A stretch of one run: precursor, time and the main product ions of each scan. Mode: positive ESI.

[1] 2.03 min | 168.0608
{"mzs": [84.9595, 102.9710, 107.0579, 120.9818, 123.0459, 134.9477, 142.9850, 152.9533], "intensities": [1000, 273, 54, 66, 73, 73, 83, 69]}

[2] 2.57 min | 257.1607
{"mzs": [70.0663, 84.0458, 84.9602, 116.0699, 160.0751, 160.1076, 197.1296, 198.1132, 199.1176, 212.9222, 234.9524, 236.9475, 254.9594, 257.1605], "intensities": [88, 68, 85, 184, 81, 73, 156, 1000, 139, 95, 354, 77, 109, 125]}

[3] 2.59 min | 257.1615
{"mzs": [84.9584, 100.0761, 116.0715, 150.0905, 152.1080, 160.0771, 192.0626, 197.1286, 198.1136, 199.1146, 216.9437, 234.9518, 236.9472, 252.9635], "intensities": [46, 78, 345, 56, 56, 122, 60, 114, 1000, 107, 63, 288, 61, 68]}

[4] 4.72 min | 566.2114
{"mzs": [409.2039, 427.2138, 428.2253, 445.2260, 446.2310, 447.2337, 463.2369, 507.1656, 525.1848, 526.1884, 543.1940, 544.2018, 545.2032, 563.3563], "intensities": [68, 302, 66, 1000, 245, 64, 133, 72, 344, 138, 618, 124, 101, 92]}

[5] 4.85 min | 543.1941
{"mzs": [355.2628, 409.1854, 411.2228, 412.2267, 427.2104, 429.2308, 445.2246, 447.2397, 465.2559, 509.1911, 527.1991, 528.2003, 541.3149, 543.1927], "intensities": [214, 250, 226, 166, 150, 241, 373, 382, 186, 214, 1000, 291, 222, 242]}

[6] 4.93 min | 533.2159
{"mzs": [142.9391, 160.9492, 355.2646, 413.2678, 414.2679, 415.2427, 417.2388, 418.2436, 433.2384, 435.2492, 436.2535, 531.2029, 531.3635, 533.2157], "intensities": [1000, 37, 81, 165, 32, 98, 231, 67, 51, 154, 50, 32, 37, 241]}

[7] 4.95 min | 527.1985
{"mzs": [331.0806, 355.2651, 356.2680, 393.2098, 411.2212, 412.2244, 413.2657, 429.2307, 430.2346, 447.2425, 448.2479, 465.2517, 509.1905, 527.1982], "intensities": [286, 391, 108, 235, 1000, 275, 117, 765, 219, 747, 193, 193, 192, 618]}

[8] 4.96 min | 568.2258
{"mzs": [393.2099, 411.2217, 412.2227, 429.2315, 430.2348, 447.2425, 448.2469, 465.2515, 491.1767, 509.1877, 527.1986, 528.2018, 545.2091, 546.2123], "intensities": [132, 480, 115, 426, 121, 481, 130, 181, 107, 290, 1000, 305, 600, 139]}

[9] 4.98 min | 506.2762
{"mzs": [145.1009, 159.1176, 213.1626, 245.1549, 247.1721, 259.1681, 261.1866, 355.2630, 356.2681, 357.2659, 373.2732, 374.2764, 411.2463, 413.2662], "intensities": [34, 71, 60, 45, 34, 48, 37, 1000, 271, 32, 350, 79, 39, 411]}

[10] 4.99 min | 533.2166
{"mzs": [142.9388, 355.2598, 413.2658, 415.2406, 417.2392, 418.2423, 435.2480, 436.2542, 447.2411, 483.2607, 530.3535, 531.3275, 531.3542, 533.2178], "intensities": [1000, 43, 146, 69, 131, 51, 158, 48, 39, 84, 48, 58, 62, 260]}

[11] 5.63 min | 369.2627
{"mzs": [145.1047, 367.2442, 369.2627], "intensities": [44, 72, 1000]}

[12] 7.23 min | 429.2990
{"mzs": [81.0716, 147.1169, 149.0964, 159.1166, 175.1465, 203.1761, 215.1815, 255.2106, 273.2215, 360.3624, 429.2950], "intensities": [52, 93, 141, 47, 47, 52, 45, 71, 87, 43, 1000]}

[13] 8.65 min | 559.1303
{"mzs": [223.0620, 225.0447, 227.0372, 240.9181, 283.0455, 300.0684, 357.0662, 358.0661, 559.1309], "intensities": [52, 75, 38, 36, 35, 45, 49, 42, 1000]}

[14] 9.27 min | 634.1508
{"mzs": [223.0632, 224.0648, 226.9492, 285.0064, 286.0087, 299.0763, 300.0599, 301.0558, 356.0707, 357.0694, 358.0628, 359.0706, 361.0244, 634.1491], "intensities": [116, 84, 112, 72, 71, 73, 94, 109, 126, 179, 184, 71, 76, 1000]}

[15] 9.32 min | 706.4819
{"mzs": [186.1231, 233.1758, 389.2543, 438.2882, 447.2939, 467.3030, 467.8176, 496.3293, 505.3351, 563.3685, 612.4215, 621.4200, 679.4637, 706.4872], "intensities": [101, 78, 100, 132, 138, 80, 147, 120, 191, 84, 92, 111, 107, 1000]}

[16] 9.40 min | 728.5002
{"mzs": [117.0907, 157.1040, 186.1245, 389.2545, 728.4993], "intensities": [108, 65, 86, 84, 1000]}

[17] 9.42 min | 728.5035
{"mzs": [117.0926, 175.1330, 706.4846, 725.8286, 728.4977], "intensities": [50, 98, 85, 56, 1000]}

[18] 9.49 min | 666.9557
{"mzs": [87.0448, 203.1303, 646.4440, 646.9274, 663.4371, 665.4379], "intensities": [1000, 260, 248, 289, 295, 311]}

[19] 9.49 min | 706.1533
{"mzs": [117.0920, 380.2465, 389.2548, 438.2876, 447.3000, 467.3170, 496.3281, 505.3367, 525.3531, 554.3810, 563.3734, 621.4262, 679.4672, 706.1550], "intensities": [67, 70, 77, 79, 70, 84, 111, 140, 71, 68, 66, 70, 90, 1000]}

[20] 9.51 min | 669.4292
{"mzs": [87.0447, 133.0867, 646.4249, 647.4190, 669.4326], "intensities": [158, 49, 67, 63, 1000]}

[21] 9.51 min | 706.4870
{"mzs": [117.0915, 186.1246, 233.1819, 380.2403, 389.2543, 409.2668, 438.2909, 447.2957, 467.8164, 496.3303, 505.3355, 563.3723, 621.4185, 706.4888], "intensities": [88, 72, 55, 81, 68, 87, 93, 76, 70, 100, 69, 57, 69, 1000]}

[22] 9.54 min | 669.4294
{"mzs": [87.0437, 646.4296, 646.9290, 669.4318], "intensities": [120, 64, 63, 1000]}

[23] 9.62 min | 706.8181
{"mzs": [99.0819, 117.0912, 380.2475, 409.2701, 438.2826, 438.7909, 447.2910, 467.3147, 467.8062, 496.3281, 496.8339, 525.3515, 679.4655, 706.8226], "intensities": [88, 117, 112, 98, 148, 119, 111, 192, 97, 89, 79, 95, 103, 1000]}

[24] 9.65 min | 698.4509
{"mzs": [87.0445, 99.0826, 157.1215, 175.1371, 203.1295, 233.1750, 409.2632, 467.3136, 467.8112, 497.3218, 621.4152, 675.4474, 679.4473, 698.4536], "intensities": [148, 40, 42, 35, 45, 46, 45, 46, 44, 35, 32, 65, 43, 1000]}

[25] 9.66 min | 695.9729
{"mzs": [87.0450, 117.0907, 233.1780, 255.1544, 371.2408, 409.2697, 447.2911, 496.3329, 675.4562, 675.9535, 693.4626], "intensities": [1000, 863, 320, 352, 301, 410, 527, 379, 766, 359, 477]}

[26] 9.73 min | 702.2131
{"mzs": [223.0639, 285.0089, 299.0616, 300.0637, 355.0696, 356.0731, 357.0691, 359.0300, 371.1003, 429.0909, 430.0905, 698.4548, 698.9538, 699.4554], "intensities": [419, 323, 517, 145, 1000, 252, 200, 412, 312, 168, 169, 168, 517, 391]}

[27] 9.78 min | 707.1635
{"mzs": [117.0905, 299.0633, 301.0668, 355.0748, 356.0722, 357.0681, 389.2520, 409.2695, 438.2946, 467.3153, 496.3321, 505.3410, 679.4601, 707.1630], "intensities": [128, 111, 104, 157, 121, 124, 137, 165, 113, 147, 130, 125, 141, 1000]}

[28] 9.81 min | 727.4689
{"mzs": [87.0451, 117.0909, 203.1293, 389.2544, 467.8097, 679.4634, 704.4651, 704.9692, 706.4913, 724.8098, 725.1472, 725.4987, 725.8331, 727.4733], "intensities": [162, 45, 67, 38, 47, 37, 51, 37, 67, 37, 45, 390, 420, 1000]}

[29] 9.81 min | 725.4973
{"mzs": [87.0453, 117.0910, 200.1232, 261.1745, 291.2136, 389.2529, 409.2726, 438.2874, 467.3109, 505.3394, 679.4574, 704.4607, 706.1575, 725.4993], "intensities": [390, 169, 147, 121, 134, 121, 188, 156, 153, 126, 128, 204, 126, 1000]}

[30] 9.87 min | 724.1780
{"mzs": [87.0438, 117.0920, 175.1322, 203.1273, 233.1731, 389.2541, 409.2699, 438.2904, 447.2899, 467.3108, 467.8090, 496.3353, 621.4172, 679.4632], "intensities": [1000, 427, 402, 436, 323, 433, 412, 610, 436, 360, 421, 366, 354, 427]}

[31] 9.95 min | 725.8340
{"mzs": [87.0449, 117.0904, 175.1320, 186.1240, 389.2564, 409.2710, 438.2875, 438.7932, 447.2991, 467.3113, 496.3363, 525.3507, 621.4144, 725.8318], "intensities": [90, 85, 90, 86, 86, 106, 162, 100, 83, 151, 98, 86, 96, 1000]}

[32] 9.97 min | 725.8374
{"mzs": [87.0452, 117.0923, 389.2519, 409.2643, 438.2902, 447.2964, 467.3043, 467.8087, 496.3304, 496.8315, 563.3784, 621.4161, 679.4615, 725.8344], "intensities": [81, 127, 89, 69, 111, 122, 116, 115, 111, 82, 71, 75, 79, 1000]}

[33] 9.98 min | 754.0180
{"mzs": [87.0443, 203.1267, 258.1674, 261.1672, 733.4968, 751.4902], "intensities": [1000, 280, 200, 189, 175, 152]}

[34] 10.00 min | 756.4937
{"mzs": [81.0307, 87.0446, 200.1215, 203.1260, 341.1895, 457.2750, 533.3378, 733.4973, 734.4883, 756.4938], "intensities": [39, 216, 29, 46, 31, 27, 24, 41, 33, 1000]}

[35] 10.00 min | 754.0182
{"mzs": [87.0437, 88.0472, 117.0936, 175.1290, 203.1291, 642.6837], "intensities": [1000, 236, 270, 205, 410, 189]}

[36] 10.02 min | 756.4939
{"mzs": [87.0441, 341.1946, 591.3804, 733.4928, 734.0032, 756.4962], "intensities": [231, 30, 31, 72, 31, 1000]}

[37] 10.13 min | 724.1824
{"mzs": [117.0923, 175.1328, 380.2433, 389.2494, 409.2685, 438.2877, 447.2922, 467.3059, 467.8137, 496.3292, 505.3387, 525.3553, 621.4219, 679.4630], "intensities": [714, 535, 558, 870, 814, 935, 1000, 615, 535, 838, 653, 629, 744, 465]}

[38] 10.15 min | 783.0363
{"mzs": [87.0439, 117.0900, 157.1237, 200.1246, 203.1302, 204.1295, 261.1705, 417.2526, 591.3775, 725.4915, 725.8348, 726.5068, 763.0137], "intensities": [1000, 151, 139, 234, 605, 164, 184, 151, 189, 223, 315, 236, 243]}

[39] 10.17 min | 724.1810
{"mzs": [117.0901, 175.1337, 380.2470, 389.2498, 409.2665, 438.2863, 447.2928, 467.3080, 467.8133, 496.3347, 505.3338, 525.3534, 621.4183, 679.4623], "intensities": [537, 647, 731, 780, 615, 580, 1000, 780, 662, 593, 673, 756, 670, 674]}

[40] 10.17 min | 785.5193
{"mzs": [87.0441, 200.1223, 203.1275, 229.1444, 261.1741, 725.8276, 726.1760, 782.1877, 783.0273, 783.1950, 783.5380, 783.8795, 785.5121], "intensities": [210, 37, 32, 24, 35, 33, 35, 39, 23, 32, 48, 95, 1000]}

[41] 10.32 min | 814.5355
{"mzs": [81.0327, 87.0442, 145.0870, 200.1247, 203.1288, 261.1724, 814.5375], "intensities": [36, 198, 33, 28, 73, 66, 1000]}

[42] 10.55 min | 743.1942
{"mzs": [117.0902, 215.1472, 216.9260, 380.2456, 389.2536, 409.2690, 438.2876, 447.2916, 467.3018, 496.3346, 525.3552, 554.3727, 563.3800, 679.4606], "intensities": [953, 525, 494, 514, 635, 663, 737, 631, 761, 749, 471, 694, 800, 1000]}

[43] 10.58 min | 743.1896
{"mzs": [115.0740, 117.0922, 389.2540, 409.2700, 438.2878, 447.2982, 467.3110, 467.8132, 496.3349, 525.3550, 621.4168, 679.4578, 725.4900, 737.4882], "intensities": [712, 559, 567, 854, 1000, 842, 874, 559, 662, 740, 583, 630, 646, 642]}

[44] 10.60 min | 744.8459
{"mzs": [87.0450, 313.2001, 380.2473, 389.2543, 409.2647, 447.2954, 467.3077, 496.3333, 525.3506, 554.3746, 621.4191, 725.8336, 737.5055, 744.8417], "intensities": [109, 93, 92, 96, 100, 117, 164, 136, 127, 91, 125, 97, 113, 1000]}

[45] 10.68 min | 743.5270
{"mzs": [87.0434, 117.0909, 175.1335, 186.1252, 409.2675, 438.2897, 447.2931, 467.3089, 496.3363, 496.8287, 505.3379, 525.3517, 563.3779, 737.5026], "intensities": [634, 693, 698, 798, 574, 889, 613, 887, 1000, 551, 858, 586, 763, 729]}

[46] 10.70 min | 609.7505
{"mzs": [107.9670, 380.2459, 389.2486, 409.2693, 447.2921, 496.3332, 609.7502], "intensities": [47, 67, 59, 43, 63, 45, 1000]}

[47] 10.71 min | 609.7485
{"mzs": [226.9478, 380.7534, 389.2480, 447.2932, 448.2938, 467.3129, 505.3353, 563.3757, 609.7496], "intensities": [26, 29, 26, 27, 27, 38, 42, 54, 1000]}

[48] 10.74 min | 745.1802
{"mzs": [117.0920, 380.2493, 389.2519, 409.2697, 438.2873, 447.2924, 467.3130, 496.3283, 505.3342, 525.3500, 621.4176, 679.4591, 737.5016, 745.1799], "intensities": [57, 88, 65, 87, 124, 59, 92, 79, 54, 53, 66, 60, 62, 1000]}

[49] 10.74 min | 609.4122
{"mzs": [117.0898, 175.1360, 313.2013, 389.2538, 438.2938, 447.2958, 467.3033, 467.8126, 505.3376, 563.3751, 609.4138], "intensities": [40, 36, 38, 38, 30, 35, 41, 35, 58, 54, 1000]}

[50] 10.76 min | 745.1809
{"mzs": [117.0905, 351.2253, 389.2519, 409.2666, 438.2896, 438.7897, 447.2946, 467.3119, 496.3323, 505.3322, 525.3538, 679.4597, 737.5039, 745.1806], "intensities": [56, 56, 61, 82, 103, 53, 75, 78, 88, 51, 67, 60, 64, 1000]}

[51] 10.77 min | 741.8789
{"mzs": [117.0908, 380.2435, 389.2495, 409.2698, 438.2897, 447.2934, 467.3092, 496.3307, 496.8277, 505.3360, 525.3516, 563.3737, 679.4576, 737.5095], "intensities": [604, 538, 581, 935, 1000, 604, 834, 945, 643, 628, 647, 547, 580, 777]}

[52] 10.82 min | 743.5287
{"mzs": [117.0904, 175.1330, 380.2445, 389.2537, 409.2689, 438.2884, 447.2908, 467.3073, 467.8112, 496.3307, 505.3365, 563.3727, 679.4595, 737.5046], "intensities": [529, 477, 468, 515, 686, 1000, 524, 768, 460, 641, 557, 419, 556, 607]}

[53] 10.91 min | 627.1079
{"mzs": [80.9465, 90.9791, 117.0909, 158.9647, 216.9236, 226.9504, 389.2466, 409.2649, 429.2870, 447.2958, 496.3238, 505.3364, 563.3730, 621.4155], "intensities": [235, 412, 398, 763, 594, 1000, 267, 261, 322, 330, 359, 298, 303, 277]}

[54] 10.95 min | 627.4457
{"mzs": [90.9779, 157.1025, 158.9633, 186.1224, 216.9211, 226.9508, 380.2478, 389.2487, 409.2633, 447.2902, 448.2989, 505.3399, 563.3743, 621.4180], "intensities": [404, 407, 458, 329, 437, 1000, 464, 574, 369, 628, 299, 415, 959, 790]}

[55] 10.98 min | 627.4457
{"mzs": [117.0919, 158.9652, 216.9237, 226.9507, 313.1985, 389.2549, 409.2652, 438.2930, 438.7913, 447.2906, 467.3030, 505.3412, 563.3781, 621.4276], "intensities": [631, 790, 643, 845, 360, 637, 432, 618, 368, 1000, 385, 864, 604, 388]}

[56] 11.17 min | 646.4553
{"mzs": [117.0900, 158.9661, 226.9490, 233.1781, 306.8965, 380.7456, 409.2709, 409.7664, 429.2812, 438.2926, 447.2905, 496.3341, 505.3296, 563.3859], "intensities": [938, 466, 751, 497, 726, 632, 798, 575, 425, 1000, 647, 751, 736, 528]}

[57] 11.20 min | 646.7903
{"mzs": [90.9763, 117.0919, 158.9652, 186.1249, 216.9208, 226.9530, 351.2277, 371.2417, 389.2505, 409.2671, 447.2896, 505.3384, 563.3746, 621.4158], "intensities": [661, 612, 469, 451, 444, 766, 458, 619, 713, 594, 734, 1000, 472, 608]}

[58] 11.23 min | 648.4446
{"mzs": [117.0921, 226.9516, 233.1732, 380.2463, 389.2515, 409.2685, 447.2942, 467.3096, 505.3354, 525.3543, 563.3765, 621.4199, 646.9345, 648.4435], "intensities": [35, 42, 29, 33, 43, 37, 56, 31, 60, 34, 44, 35, 34, 1000]}

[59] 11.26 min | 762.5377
{"mzs": [87.0446, 158.9660, 175.1332, 216.9221, 226.9529, 380.2494, 409.2678, 438.2893, 467.3058, 496.3333, 505.3400, 525.3475, 622.4269, 737.5002], "intensities": [462, 579, 382, 535, 1000, 395, 514, 868, 631, 431, 746, 470, 408, 444]}

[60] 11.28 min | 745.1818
{"mzs": [158.9689, 186.1252, 226.9494, 380.2508, 409.2700, 438.2918, 438.7948, 467.3105, 496.3337, 496.8309, 621.4304, 679.4671, 737.5090, 745.1826], "intensities": [49, 63, 40, 41, 95, 95, 54, 65, 103, 46, 43, 44, 53, 1000]}

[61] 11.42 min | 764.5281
{"mzs": [226.9521, 380.2466, 409.2650, 438.2906, 447.2925, 467.3127, 496.3260, 496.8331, 505.3324, 525.3524, 563.3832, 679.4601, 737.5045, 764.5291], "intensities": [71, 47, 62, 52, 48, 85, 68, 47, 45, 45, 44, 47, 55, 1000]}

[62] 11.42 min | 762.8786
{"mzs": [175.1349, 226.9510, 380.2497, 389.2521, 409.2672, 438.2877, 438.7898, 447.2901, 467.3098, 496.3303, 505.3326, 525.3519, 563.3806, 679.4611], "intensities": [661, 598, 455, 502, 925, 877, 464, 583, 1000, 592, 535, 593, 614, 611]}

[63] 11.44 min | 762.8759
{"mzs": [117.0900, 226.9534, 409.2665, 438.2885, 438.7920, 447.2949, 467.3098, 496.3330, 505.3347, 525.3541, 554.3696, 621.4250, 679.4589, 737.5037], "intensities": [406, 1000, 567, 724, 396, 462, 778, 510, 406, 457, 463, 398, 404, 462]}

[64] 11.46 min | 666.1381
{"mzs": [90.9758, 158.9636, 175.1330, 226.9518, 331.2152, 380.2506, 389.2492, 438.2856, 447.2934, 467.3191, 496.3290, 496.8372, 525.3484, 563.3898], "intensities": [270, 702, 258, 1000, 216, 220, 241, 239, 402, 205, 300, 271, 201, 220]}

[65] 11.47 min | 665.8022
{"mzs": [158.9660, 226.9517, 273.1888, 380.2426, 389.2524, 409.2695, 438.2870, 447.3023, 467.3063, 505.3357, 525.3550, 563.3757, 621.4265, 663.4495], "intensities": [695, 1000, 279, 271, 295, 466, 257, 274, 283, 307, 247, 321, 229, 369]}

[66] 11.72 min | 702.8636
{"mzs": [90.9778, 158.9650, 163.0002, 226.9515, 227.9541, 294.9414, 362.9258, 699.4545, 699.9708, 700.8181], "intensities": [105, 324, 79, 1000, 81, 106, 130, 68, 52, 42]}

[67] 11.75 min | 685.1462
{"mzs": [87.0447, 117.0939, 158.9652, 175.0353, 203.1284, 226.9512, 273.1850, 380.2440, 438.2956, 563.3797, 564.3839, 667.7911, 679.4498, 682.4472], "intensities": [603, 359, 1000, 401, 382, 649, 382, 363, 519, 416, 393, 481, 447, 401]}

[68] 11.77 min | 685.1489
{"mzs": [87.0452, 158.9647, 186.1248, 226.9513, 380.2459, 389.2519, 409.2694, 438.2901, 467.3099, 496.3293, 496.8298, 505.3380, 563.3817, 670.7812], "intensities": [1000, 680, 723, 961, 796, 879, 472, 468, 511, 442, 450, 610, 550, 437]}

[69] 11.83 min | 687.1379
{"mzs": [87.0463, 175.1336, 186.1233, 389.2509, 409.2671, 438.2920, 447.2959, 467.3098, 505.3374, 563.3758, 621.4156, 679.4642, 685.4417, 687.1381], "intensities": [37, 30, 34, 43, 73, 32, 61, 38, 58, 31, 32, 42, 32, 1000]}

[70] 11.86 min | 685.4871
{"mzs": [226.9525, 313.2032, 371.2394, 380.2446, 389.2524, 409.2696, 438.2923, 447.2964, 467.3100, 496.3306, 505.3351, 563.3749, 621.4147, 679.4644], "intensities": [587, 502, 583, 505, 577, 1000, 693, 680, 874, 531, 655, 559, 714, 665]}

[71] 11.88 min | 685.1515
{"mzs": [87.0452, 226.9494, 331.2092, 380.2480, 389.2511, 409.2704, 438.2899, 438.7848, 447.2971, 467.3094, 496.3309, 505.3363, 621.4164, 679.4606], "intensities": [628, 612, 499, 630, 700, 747, 995, 656, 834, 840, 1000, 692, 721, 775]}

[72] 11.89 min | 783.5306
{"mzs": [87.0451, 203.1279, 226.9541, 371.2352, 409.2684, 438.2929, 496.3245, 525.3539, 554.3718, 679.4622, 764.1914, 764.5203, 764.8622, 783.5359], "intensities": [88, 79, 381, 118, 88, 93, 154, 126, 107, 88, 288, 183, 148, 1000]}

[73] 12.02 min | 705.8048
{"mzs": [87.0435, 90.9784, 158.9645, 163.0008, 216.9216, 226.9515, 294.9376, 298.9740, 362.9258, 430.9140, 686.8064, 687.1393, 687.4707, 705.8016], "intensities": [135, 109, 260, 52, 45, 1000, 56, 63, 99, 48, 86, 154, 106, 758]}

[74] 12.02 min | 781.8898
{"mzs": [158.9660, 226.9527, 380.2438, 409.2664, 438.2888, 438.7939, 447.2950, 467.3142, 496.3299, 505.3339, 554.3751, 583.8908, 679.4565, 737.5020], "intensities": [368, 1000, 485, 400, 712, 427, 547, 397, 603, 415, 606, 471, 385, 435]}

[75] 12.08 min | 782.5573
{"mzs": [117.0900, 226.9537, 342.2236, 389.2535, 409.2650, 438.2869, 447.2911, 467.3079, 496.3247, 496.8382, 525.3536, 525.8632, 563.3771, 737.5022], "intensities": [792, 678, 652, 815, 833, 896, 648, 1000, 885, 556, 774, 559, 752, 600]}

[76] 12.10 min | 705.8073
{"mzs": [87.0438, 90.9772, 158.9642, 175.1336, 203.1284, 226.9524, 362.9279, 417.2493, 496.3311, 686.8052, 687.1380, 687.4669, 687.8032, 705.8057], "intensities": [123, 113, 277, 86, 84, 781, 114, 73, 76, 147, 143, 120, 87, 1000]}

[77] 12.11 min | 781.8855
{"mzs": [117.0907, 175.1349, 226.9513, 389.2535, 409.2679, 438.7881, 447.2954, 467.3137, 496.3272, 496.8314, 505.3369, 525.3530, 554.3738, 679.4640], "intensities": [469, 568, 568, 981, 503, 699, 1000, 438, 811, 568, 528, 646, 438, 491]}

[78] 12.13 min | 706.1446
{"mzs": [87.0448, 158.9651, 216.9258, 226.9519, 294.9371, 351.2233, 380.2485, 390.8542, 409.2733, 447.2887, 525.3477, 686.8021, 704.4747, 706.1477], "intensities": [50, 97, 74, 488, 48, 73, 65, 77, 58, 58, 55, 87, 65, 1000]}

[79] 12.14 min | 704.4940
{"mzs": [90.9752, 158.9642, 215.1460, 216.9222, 226.9518, 362.9300, 409.2670, 430.9126, 438.2942], "intensities": [101, 192, 80, 90, 1000, 147, 116, 73, 126]}

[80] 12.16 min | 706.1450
{"mzs": [90.9743, 158.9635, 226.9513, 227.9551, 362.9266, 389.2517, 390.8483, 430.9104, 467.3058, 496.3338, 621.4248, 686.8066, 706.1467], "intensities": [68, 244, 1000, 62, 181, 63, 55, 58, 57, 72, 68, 63, 901]}

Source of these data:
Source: Mus musculus
MS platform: maXis
Preparation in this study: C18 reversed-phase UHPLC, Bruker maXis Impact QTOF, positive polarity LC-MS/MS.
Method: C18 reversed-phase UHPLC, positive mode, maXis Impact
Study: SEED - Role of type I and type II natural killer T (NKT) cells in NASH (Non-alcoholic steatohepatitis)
